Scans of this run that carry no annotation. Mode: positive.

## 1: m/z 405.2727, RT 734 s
150.032 : 25; 155.067 : 26; 156.062 : 22; 157.020 : 22; 159.046 : 26; 161.137 : 22;
162.126 : 29; 164.916 : 20; 165.068 : 27; 167.072 : 37; 171.080 : 22; 177.076 : 24;
178.077 : 29; 179.079 : 26; 180.077 : 42; 181.086 : 53; 196.110 : 86; 199.099 : 47;
206.163 : 31; 223.090 : 21; 283.287 : 21; 284.256 : 24; 293.134 : 100; 331.210 : 58;
332.199 : 23; 336.256 : 28; 390.219 : 21; 403.343 : 26

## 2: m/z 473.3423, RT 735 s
172.115 : 100; 173.118 : 15; 174.111 : 6; 471.114 : 3; 473.345 : 71

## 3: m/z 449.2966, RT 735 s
156.080 : 100; 177.115 : 44; 186.091 : 34; 199.087 : 43; 243.126 : 31; 265.184 : 34;
337.162 : 67; 341.307 : 33; 405.260 : 37; 407.311 : 33; 435.362 : 40; 440.150 : 30;
447.292 : 77

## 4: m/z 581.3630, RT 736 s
156.072 : 1; 162.054 : 1; 225.105 : 2; 227.220 : 1; 232.104 : 1; 240.121 : 1;
240.961 : 2; 244.860 : 1; 253.112 : 2; 278.221 : 2; 281.066 : 2; 287.203 : 1;
290.287 : 1; 297.087 : 2; 319.252 : 1; 320.259 : 2; 351.174 : 2; 352.249 : 2;
359.217 : 2; 367.285 : 1; 397.208 : 1; 403.016 : 1; 539.348 : 1; 540.411 : 1;
579.363 : 2; 579.401 : 2; 579.507 : 1; 581.364 : 100

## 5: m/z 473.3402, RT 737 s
172.115 : 51; 173.116 : 6; 286.041 : 3; 288.036 : 3; 471.106 : 82; 471.383 : 4;
473.345 : 100

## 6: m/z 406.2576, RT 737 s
145.012 : 3; 153.077 : 3; 162.004 : 4; 164.924 : 3; 165.021 : 4; 165.064 : 4;
169.082 : 3; 171.068 : 4; 172.122 : 4; 178.084 : 5; 180.082 : 12; 194.089 : 5;
194.110 : 10; 195.099 : 3; 196.111 : 20; 197.117 : 5; 199.099 : 4; 204.023 : 4;
204.097 : 3; 220.130 : 3; 221.186 : 4; 293.139 : 9; 294.141 : 4; 301.121 : 4;
341.276 : 3; 347.171 : 4; 349.202 : 4; 406.257 : 100

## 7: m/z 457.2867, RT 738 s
149.052 : 37; 163.144 : 35; 185.148 : 35; 232.121 : 27; 265.962 : 35; 269.957 : 36;
271.222 : 38; 302.239 : 71; 302.291 : 31; 311.164 : 45; 315.217 : 31; 320.265 : 50;
322.971 : 47; 332.238 : 29; 345.239 : 32; 350.125 : 29; 350.229 : 33; 352.275 : 26;
389.254 : 32; 390.300 : 29; 400.977 : 27; 410.226 : 30; 439.324 : 40; 455.231 : 73;
455.264 : 61; 455.338 : 100; 455.375 : 89; 455.458 : 32

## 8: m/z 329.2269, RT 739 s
146.068 : 37; 156.076 : 48; 157.084 : 30; 158.094 : 39; 159.948 : 29; 166.064 : 36;
170.096 : 45; 182.095 : 45; 184.123 : 33; 189.980 : 29; 191.064 : 28; 236.874 : 28;
236.894 : 36; 238.160 : 100; 246.148 : 42; 259.120 : 48; 261.153 : 48; 269.101 : 28;
283.128 : 46; 284.123 : 32; 299.150 : 38; 301.165 : 61; 315.181 : 57; 316.183 : 28;
316.219 : 35; 327.343 : 33; 327.381 : 35; 329.226 : 70

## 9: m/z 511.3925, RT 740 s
172.112 : 8; 202.895 : 4; 215.141 : 4; 216.914 : 4; 256.258 : 15; 283.263 : 7;
309.135 : 3; 311.294 : 4; 313.111 : 3; 313.223 : 4; 366.976 : 4; 414.287 : 4;
439.184 : 4; 508.772 : 4; 509.280 : 9; 509.323 : 10; 509.395 : 8; 511.394 : 100

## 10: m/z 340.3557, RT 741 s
149.134 : 13; 153.127 : 5; 156.142 : 7; 158.148 : 7; 166.158 : 5; 168.992 : 5;
170.006 : 6; 172.173 : 6; 180.170 : 5; 181.151 : 4; 183.137 : 6; 188.987 : 5;
191.992 : 6; 200.215 : 6; 201.121 : 8; 203.062 : 6; 215.085 : 4; 226.218 : 5;
227.064 : 4; 228.225 : 5; 256.063 : 5; 256.243 : 4; 270.271 : 5; 270.291 : 5;
278.268 : 4; 280.322 : 6; 295.283 : 5; 340.356 : 100

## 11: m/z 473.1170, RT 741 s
172.115 : 100; 173.116 : 12; 174.111 : 6; 286.034 : 4; 471.110 : 5

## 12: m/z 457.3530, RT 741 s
157.160 : 1; 163.009 : 1; 173.095 : 1; 189.013 : 2; 193.047 : 1; 196.935 : 1;
205.092 : 1; 211.153 : 1; 217.114 : 2; 226.072 : 1; 227.206 : 1; 246.115 : 1;
259.062 : 2; 259.086 : 1; 301.302 : 1; 313.065 : 1; 318.236 : 1; 320.251 : 2;
323.121 : 1; 347.115 : 2; 402.185 : 1; 402.232 : 1; 439.229 : 1; 455.158 : 1;
455.285 : 2; 455.326 : 2; 455.382 : 2; 457.349 : 100

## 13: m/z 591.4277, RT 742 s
189.169 : 6; 217.192 : 6; 271.186 : 19; 285.207 : 6; 293.210 : 12; 299.118 : 6;
299.209 : 6; 299.240 : 7; 304.226 : 5; 321.249 : 43; 322.243 : 14; 375.162 : 9;
381.232 : 6; 387.166 : 13; 421.167 : 14; 421.281 : 6; 422.153 : 9; 425.327 : 8;
447.322 : 15; 448.313 : 9; 469.109 : 7; 475.333 : 10; 503.361 : 20; 504.365 : 10;
505.365 : 9; 588.909 : 6; 589.427 : 100; 591.427 : 90

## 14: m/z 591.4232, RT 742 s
155.140 : 13; 172.113 : 10; 177.164 : 10; 226.947 : 11; 271.212 : 15; 275.211 : 9;
293.195 : 9; 293.240 : 12; 299.219 : 16; 300.210 : 9; 320.217 : 10; 321.248 : 35;
321.306 : 16; 322.244 : 22; 387.159 : 10; 413.186 : 9; 416.024 : 10; 419.346 : 10;
421.162 : 11; 421.282 : 12; 447.305 : 20; 481.392 : 11; 482.393 : 10; 502.933 : 14;
503.376 : 36; 505.429 : 10; 589.423 : 100; 589.526 : 17

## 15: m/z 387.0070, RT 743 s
156.982 : 3; 172.113 : 16; 201.945 : 10; 203.948 : 8; 213.953 : 4; 215.961 : 5;
250.237 : 3; 294.318 : 8; 320.260 : 6; 324.313 : 4; 330.209 : 3; 385.293 : 100

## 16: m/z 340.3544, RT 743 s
146.992 : 5; 149.143 : 6; 154.064 : 6; 154.160 : 6; 158.147 : 7; 163.144 : 5;
168.053 : 8; 174.003 : 8; 182.998 : 5; 186.181 : 9; 187.124 : 6; 189.149 : 6;
191.996 : 8; 198.050 : 5; 200.194 : 6; 206.163 : 5; 214.212 : 5; 222.961 : 6;
229.008 : 6; 235.882 : 5; 246.049 : 9; 254.052 : 5; 280.797 : 8; 298.047 : 7;
298.295 : 5; 318.030 : 5; 338.280 : 6; 340.354 : 100

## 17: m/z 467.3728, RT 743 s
172.115 : 100; 173.113 : 3; 286.043 : 6; 465.267 : 4; 465.355 : 4; 467.372 : 59

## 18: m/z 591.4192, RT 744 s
155.165 : 6; 173.109 : 8; 180.119 : 6; 193.178 : 8; 271.180 : 11; 289.097 : 7;
293.212 : 46; 299.218 : 15; 301.145 : 8; 308.240 : 6; 309.143 : 6; 321.237 : 23;
322.236 : 6; 419.274 : 21; 419.309 : 9; 420.159 : 6; 420.291 : 6; 421.174 : 17;
422.166 : 8; 423.162 : 8; 447.309 : 11; 455.369 : 8; 482.397 : 6; 503.374 : 20;
504.394 : 12; 573.439 : 8; 589.422 : 87; 591.424 : 100

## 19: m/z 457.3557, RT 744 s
151.032 : 22; 164.110 : 24; 167.115 : 22; 169.982 : 22; 178.122 : 22; 179.106 : 22;
204.109 : 23; 230.086 : 24; 255.238 : 22; 260.126 : 29; 287.095 : 28; 313.163 : 33;
318.783 : 23; 319.074 : 25; 320.262 : 60; 323.129 : 23; 325.253 : 28; 331.127 : 38;
333.051 : 23; 339.169 : 22; 393.209 : 27; 416.375 : 31; 455.297 : 31; 455.329 : 59;
455.368 : 100

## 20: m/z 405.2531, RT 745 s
147.962 : 33; 152.037 : 25; 166.080 : 35; 173.068 : 25; 177.068 : 52; 179.086 : 52;
180.086 : 51; 181.084 : 77; 182.049 : 32; 185.112 : 28; 188.103 : 37; 196.116 : 100;
197.117 : 62; 231.062 : 25; 267.157 : 34; 277.215 : 27; 285.283 : 28; 293.137 : 71;
318.286 : 31; 320.265 : 31; 331.191 : 25; 334.182 : 48; 335.170 : 31; 345.279 : 25;
367.275 : 31; 390.225 : 28; 403.241 : 55; 403.385 : 25

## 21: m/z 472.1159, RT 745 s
172.115 : 100; 173.119 : 8; 286.032 : 5

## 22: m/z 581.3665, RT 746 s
170.102 : 1; 172.080 : 1; 175.134 : 1; 183.098 : 2; 196.947 : 1; 220.162 : 1;
243.122 : 1; 290.205 : 1; 303.014 : 1; 317.204 : 1; 346.169 : 1; 360.186 : 1;
362.174 : 1; 374.194 : 1; 397.156 : 1; 421.322 : 1; 439.362 : 1; 441.313 : 1;
464.107 : 2; 472.331 : 1; 475.361 : 1; 494.355 : 1; 517.359 : 1; 523.381 : 1;
578.372 : 1; 579.343 : 2; 579.427 : 1; 581.362 : 100

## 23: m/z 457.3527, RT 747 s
146.106 : 1; 153.051 : 1; 169.093 : 1; 172.105 : 1; 189.118 : 1; 193.087 : 1;
195.107 : 1; 203.069 : 1; 213.056 : 1; 233.083 : 2; 254.984 : 2; 275.014 : 1;
314.706 : 1; 315.138 : 2; 320.270 : 1; 332.224 : 1; 345.088 : 1; 350.236 : 1;
367.269 : 1; 369.211 : 1; 371.199 : 1; 455.310 : 2; 455.347 : 4; 457.351 : 100

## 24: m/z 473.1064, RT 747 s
172.115 : 100; 173.119 : 12; 174.112 : 5; 471.102 : 5; 473.101 : 4

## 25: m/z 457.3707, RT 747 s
159.997 : 37; 172.120 : 38; 181.084 : 56; 183.065 : 39; 184.024 : 42; 190.051 : 43;
215.092 : 42; 219.092 : 39; 227.199 : 38; 235.134 : 36; 256.261 : 45; 284.331 : 46;
285.287 : 44; 289.150 : 56; 315.116 : 68; 317.134 : 37; 318.247 : 59; 319.244 : 38;
320.247 : 68; 352.237 : 49; 383.289 : 36; 384.842 : 38; 386.250 : 36; 387.286 : 44;
422.006 : 43; 455.208 : 49; 455.290 : 36; 455.330 : 100

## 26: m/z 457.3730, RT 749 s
150.084 : 31; 152.083 : 27; 153.059 : 29; 162.993 : 43; 164.110 : 33; 173.038 : 28;
180.017 : 31; 183.095 : 46; 189.024 : 27; 189.042 : 31; 228.075 : 27; 231.105 : 33;
284.276 : 40; 311.079 : 29; 313.118 : 32; 313.158 : 100; 320.257 : 51; 320.285 : 27;
326.069 : 33; 340.384 : 35; 352.354 : 41; 425.426 : 27; 440.237 : 26; 450.362 : 36;
455.289 : 33; 455.330 : 46; 455.375 : 40; 455.438 : 27

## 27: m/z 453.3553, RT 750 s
159.084 : 13; 167.106 : 29; 172.125 : 22; 173.075 : 27; 181.075 : 25; 208.089 : 13;
209.083 : 14; 228.231 : 16; 243.157 : 47; 278.091 : 23; 317.202 : 18; 318.099 : 23;
318.175 : 14; 318.242 : 25; 321.147 : 19; 366.164 : 24; 372.286 : 24; 397.369 : 19;
407.199 : 14; 411.252 : 20; 416.205 : 14; 425.069 : 13; 428.306 : 15; 451.244 : 45;
451.292 : 100; 451.348 : 66; 451.392 : 21

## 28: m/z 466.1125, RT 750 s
156.009 : 23; 160.951 : 21; 163.975 : 21; 172.115 : 94; 174.112 : 23; 189.013 : 20;
191.989 : 23; 203.016 : 24; 204.077 : 32; 205.009 : 88; 206.999 : 26; 212.196 : 31;
215.996 : 21; 217.005 : 21; 229.020 : 37; 229.044 : 45; 230.063 : 57; 231.076 : 21;
247.052 : 36; 248.082 : 23; 266.146 : 21; 318.243 : 27; 357.200 : 26; 359.206 : 22;
463.319 : 42; 464.298 : 100; 464.335 : 70; 466.118 : 46

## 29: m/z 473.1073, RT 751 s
172.115 : 37; 173.116 : 5; 286.036 : 4; 471.105 : 100; 473.102 : 86

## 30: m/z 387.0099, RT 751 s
172.115 : 16; 183.942 : 3; 191.084 : 4; 201.942 : 12; 203.937 : 7; 211.936 : 10;
213.947 : 3; 217.958 : 7; 294.332 : 6; 319.245 : 3; 385.292 : 100

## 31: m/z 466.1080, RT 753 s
172.117 : 83; 173.113 : 30; 185.044 : 18; 185.123 : 14; 188.004 : 14; 192.007 : 17;
201.005 : 16; 205.007 : 64; 205.033 : 20; 214.015 : 15; 215.016 : 31; 217.002 : 16;
219.019 : 48; 219.063 : 15; 229.016 : 33; 229.042 : 15; 232.034 : 17; 233.003 : 19;
242.021 : 22; 249.082 : 16; 261.078 : 16; 307.013 : 15; 313.135 : 27; 356.189 : 17;
463.292 : 18; 464.312 : 100; 464.403 : 14; 466.102 : 41

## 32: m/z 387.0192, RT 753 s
172.109 : 7; 201.942 : 17; 203.942 : 7; 211.936 : 6; 213.934 : 5; 215.959 : 3;
385.292 : 100

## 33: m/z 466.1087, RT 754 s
159.013 : 14; 172.113 : 100; 180.049 : 14; 183.051 : 12; 189.986 : 14; 201.966 : 11;
203.087 : 14; 205.005 : 40; 207.004 : 34; 214.999 : 35; 217.006 : 24; 219.021 : 50;
227.031 : 22; 229.044 : 24; 232.028 : 19; 234.993 : 12; 252.014 : 13; 265.030 : 14;
266.076 : 12; 281.044 : 27; 292.048 : 11; 347.138 : 13; 357.176 : 14; 432.141 : 12;
463.299 : 15; 464.156 : 18; 464.310 : 55; 464.357 : 13

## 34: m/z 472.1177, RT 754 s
172.115 : 100; 173.118 : 9; 286.035 : 4

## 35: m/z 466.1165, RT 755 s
153.104 : 14; 155.002 : 13; 157.004 : 21; 166.901 : 13; 172.115 : 90; 199.992 : 20;
202.007 : 16; 204.010 : 15; 205.004 : 100; 215.001 : 42; 215.029 : 18; 219.019 : 69;
221.018 : 34; 229.045 : 44; 230.047 : 13; 233.038 : 15; 235.986 : 14; 247.048 : 37;
261.030 : 15; 263.040 : 14; 281.039 : 29; 313.118 : 22; 356.187 : 31; 357.211 : 17;
402.166 : 17; 463.325 : 23; 464.296 : 63; 466.111 : 72

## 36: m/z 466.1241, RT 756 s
144.939 : 22; 167.998 : 17; 171.023 : 16; 172.117 : 100; 173.120 : 21; 176.970 : 16;
186.968 : 15; 190.998 : 22; 205.001 : 42; 206.997 : 20; 216.993 : 23; 219.019 : 68;
221.021 : 27; 229.019 : 32; 229.042 : 70; 247.056 : 15; 249.041 : 18; 251.009 : 21;
263.027 : 27; 281.044 : 25; 283.038 : 18; 295.059 : 23; 313.122 : 23; 357.169 : 25;
404.162 : 21; 433.129 : 21; 463.299 : 17; 464.314 : 81

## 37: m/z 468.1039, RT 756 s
172.115 : 100; 173.120 : 4; 205.007 : 6; 207.000 : 3; 219.020 : 6; 231.036 : 4;
286.031 : 4; 466.115 : 3; 468.102 : 4

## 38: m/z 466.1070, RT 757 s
157.955 : 10; 159.013 : 10; 172.115 : 100; 173.116 : 11; 184.988 : 10; 201.003 : 12;
205.007 : 33; 206.004 : 9; 214.997 : 24; 217.003 : 18; 219.025 : 47; 220.026 : 11;
221.032 : 15; 229.039 : 27; 231.015 : 15; 231.052 : 10; 233.035 : 10; 236.062 : 10;
247.057 : 11; 263.027 : 13; 281.043 : 11; 346.103 : 12; 355.165 : 10; 356.173 : 13;
357.204 : 12; 402.213 : 9; 463.303 : 18; 464.303 : 33

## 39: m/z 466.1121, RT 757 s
157.005 : 9; 157.956 : 11; 162.973 : 12; 172.115 : 100; 173.116 : 33; 192.994 : 11;
195.048 : 11; 205.005 : 96; 206.015 : 11; 215.001 : 26; 217.015 : 11; 219.023 : 62;
221.022 : 17; 222.035 : 22; 229.035 : 14; 247.052 : 21; 263.033 : 18; 265.025 : 11;
265.064 : 14; 281.037 : 23; 283.040 : 10; 402.175 : 15; 403.087 : 9; 433.142 : 10;
463.311 : 13; 464.308 : 37; 464.363 : 11; 466.112 : 41

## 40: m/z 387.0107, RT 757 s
172.114 : 8; 201.943 : 13; 203.941 : 8; 211.934 : 4; 215.961 : 4; 385.292 : 100

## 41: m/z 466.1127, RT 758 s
146.914 : 11; 156.140 : 8; 159.023 : 9; 159.951 : 8; 166.974 : 8; 170.108 : 9;
172.115 : 100; 172.972 : 8; 173.037 : 9; 201.009 : 9; 205.005 : 43; 207.005 : 20;
215.002 : 27; 216.995 : 8; 219.024 : 27; 221.034 : 21; 229.018 : 12; 229.042 : 27;
235.036 : 9; 247.058 : 19; 258.067 : 8; 260.088 : 8; 295.046 : 13; 313.144 : 8;
326.351 : 8; 391.126 : 8; 463.332 : 10; 464.309 : 18

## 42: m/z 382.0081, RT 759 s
144.950 : 43; 172.142 : 30; 178.940 : 100; 180.932 : 64; 190.915 : 33; 195.936 : 28;
196.936 : 38; 196.974 : 37

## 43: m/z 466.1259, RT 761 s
172.114 : 100; 183.053 : 11; 202.991 : 10; 205.007 : 68; 207.005 : 11; 215.005 : 23;
215.994 : 10; 216.993 : 14; 219.020 : 80; 221.018 : 14; 228.035 : 12; 229.013 : 24;
229.037 : 20; 231.039 : 13; 232.030 : 15; 233.043 : 10; 242.022 : 10; 247.062 : 11;
248.059 : 14; 261.071 : 16; 263.029 : 11; 280.029 : 10; 281.044 : 9; 283.042 : 13;
313.129 : 11; 463.312 : 14; 464.300 : 39; 466.122 : 45

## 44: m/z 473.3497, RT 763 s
172.114 : 100; 173.120 : 13; 174.109 : 4; 471.109 : 5

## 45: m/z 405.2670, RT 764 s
165.064 : 2; 180.081 : 5; 181.078 : 3; 194.099 : 2; 196.114 : 9; 200.100 : 4;
201.069 : 3; 203.061 : 2; 225.022 : 4; 237.268 : 5; 244.198 : 3; 263.197 : 2;
293.137 : 12; 294.144 : 4; 311.186 : 3; 328.152 : 2; 331.228 : 3; 334.163 : 2;
358.347 : 3; 390.237 : 5; 403.226 : 3; 405.264 : 100

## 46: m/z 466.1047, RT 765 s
158.966 : 14; 164.972 : 18; 172.115 : 100; 173.155 : 13; 190.994 : 22; 199.998 : 21;
205.006 : 91; 206.008 : 16; 214.017 : 15; 215.007 : 35; 217.003 : 36; 218.012 : 14;
218.979 : 14; 219.018 : 45; 221.019 : 16; 229.007 : 19; 229.049 : 13; 232.031 : 27;
234.018 : 16; 237.000 : 15; 246.032 : 15; 254.028 : 14; 258.040 : 13; 281.042 : 18;
432.113 : 18; 451.370 : 18; 463.290 : 14; 464.302 : 30

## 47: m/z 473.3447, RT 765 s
172.115 : 100; 173.118 : 17; 174.112 : 7; 286.035 : 4; 471.097 : 3; 471.360 : 4;
473.343 : 94

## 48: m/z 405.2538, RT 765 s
155.077 : 21; 160.982 : 20; 163.053 : 30; 171.059 : 24; 175.081 : 24; 179.071 : 30;
181.085 : 49; 193.089 : 20; 194.100 : 54; 196.119 : 59; 199.092 : 25; 205.944 : 22;
250.161 : 20; 261.132 : 20; 280.121 : 21; 281.134 : 33; 293.137 : 100; 293.175 : 24;
316.192 : 22; 321.150 : 28; 345.258 : 22; 347.147 : 21; 347.209 : 33; 360.192 : 22;
369.220 : 23; 391.220 : 28; 403.223 : 20

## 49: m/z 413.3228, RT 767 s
165.096 : 6; 176.989 : 3; 192.989 : 3; 196.966 : 5; 257.129 : 4; 263.048 : 3;
286.015 : 3; 299.062 : 4; 307.273 : 3; 311.174 : 3; 396.411 : 5; 413.322 : 100

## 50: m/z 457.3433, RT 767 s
167.114 : 54; 190.962 : 35; 195.010 : 83; 195.059 : 51; 195.102 : 51; 203.023 : 61;
205.033 : 39; 206.045 : 46; 209.140 : 50; 211.060 : 62; 229.172 : 46; 284.226 : 45;
299.061 : 56; 301.148 : 51; 313.154 : 45; 315.130 : 36; 315.177 : 35; 329.096 : 46;
331.109 : 46; 359.182 : 48; 437.848 : 56; 455.342 : 100; 455.388 : 50

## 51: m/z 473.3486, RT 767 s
172.115 : 87; 173.118 : 17; 174.113 : 4; 286.032 : 3; 471.105 : 3; 473.344 : 100

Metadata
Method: Bruker compact qTOF, 90% methanol
Run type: medium control
Medium: 10% cheese curd agar
Extract: acetonitrile
Data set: 20200311 Pseudomonas psychrophila sp JB418 MS2
Accession: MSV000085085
